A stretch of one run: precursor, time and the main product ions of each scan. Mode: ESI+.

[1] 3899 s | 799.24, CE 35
713.3159 : 74%
740.6149 : 56%
769.0767 : 51%
770.2240 : 76%
771.0730 : 75%
774.4928 : 50%
778.4275 : 49%
779.2421 : 100%
783.5177 : 58%
785.0045 : 65%

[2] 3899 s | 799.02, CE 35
713.5510 : 29%
745.6373 : 28%
763.7243 : 39%
778.3032 : 49%
779.4135 : 46%
781.4322 : 100%
782.3233 : 30%
783.4846 : 39%
785.2363 : 38%
786.5040 : 65%

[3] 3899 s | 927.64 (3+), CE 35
881.3519 : 31%
908.7542 : 30%
1017.9963 : 37%
1027.3083 : 100%
1073.4238 : 40%
1101.7317 : 32%
1961.0573 : 39%
1973.6057 : 30%
1986.0807 : 67%
1999.0989 : 38%

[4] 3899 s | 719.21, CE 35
406.0852 : 9%
550.4924 : 5%
675.9886 : 5%
696.8499 : 8%
698.4219 : 5%
704.8820 : 24%
705.8294 : 9%
707.3581 : 100%
708.2733 : 5%
709.3038 : 56%

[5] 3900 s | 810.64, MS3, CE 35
261.0173 : 49%
333.4521 : 56%
360.4674 : 73%
516.5298 : 45%
663.5266 : 65%
680.6085 : 56%
697.2547 : 67%
698.4162 : 71%
793.6669 : 100%
794.3713 : 56%

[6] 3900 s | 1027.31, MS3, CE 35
794.8883 : 36%
811.5190 : 51%
859.6901 : 64%
923.3468 : 30%
956.2737 : 35%
992.9592 : 62%
1004.3704 : 78%
1006.9143 : 39%
1007.9502 : 100%
1012.0295 : 88%

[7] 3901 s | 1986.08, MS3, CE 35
1890.0388 : 6%
1891.5576 : 13%
1933.0242 : 47%
1943.0007 : 14%
1946.8735 : 63%
1947.4822 : 46%
1952.4226 : 13%
1958.0398 : 9%
1972.3142 : 14%
1981.6472 : 100%

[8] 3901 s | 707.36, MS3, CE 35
389.8998 : 26%
578.5610 : 50%
594.4763 : 49%
602.4803 : 59%
624.9501 : 65%
649.7284 : 34%
682.6826 : 28%
691.9439 : 92%
692.9272 : 52%
696.7598 : 100%

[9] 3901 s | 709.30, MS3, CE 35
301.6494 : 12%
380.3544 : 20%
531.2314 : 11%
560.8944 : 84%
584.1368 : 48%
587.5631 : 49%
588.5570 : 24%
594.2150 : 74%
636.6144 : 24%
652.6422 : 100%

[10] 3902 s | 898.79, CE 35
739.7115 : 44%
770.6022 : 42%
810.6359 : 100%
811.7047 : 69%
821.1534 : 37%
846.1078 : 65%
862.6503 : 64%
874.6618 : 56%
876.3926 : 35%
882.9146 : 49%

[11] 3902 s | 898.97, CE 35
810.5684 : 100%
811.5583 : 64%
816.2441 : 69%
830.7049 : 62%
837.2584 : 43%
842.9401 : 61%
862.0876 : 46%
864.9629 : 42%
881.2929 : 61%
883.0161 : 72%

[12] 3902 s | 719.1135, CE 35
405.9269 : 9%
670.2861 : 7%
675.6635 : 8%
695.0084 : 8%
696.4636 : 12%
705.0452 : 11%
706.0596 : 7%
707.3669 : 100%
708.4611 : 12%
709.2687 : 63%

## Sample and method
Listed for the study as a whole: food metagenome, blank sample
Mass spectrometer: LTQ-FT (Thermo Fisher Scientific)
This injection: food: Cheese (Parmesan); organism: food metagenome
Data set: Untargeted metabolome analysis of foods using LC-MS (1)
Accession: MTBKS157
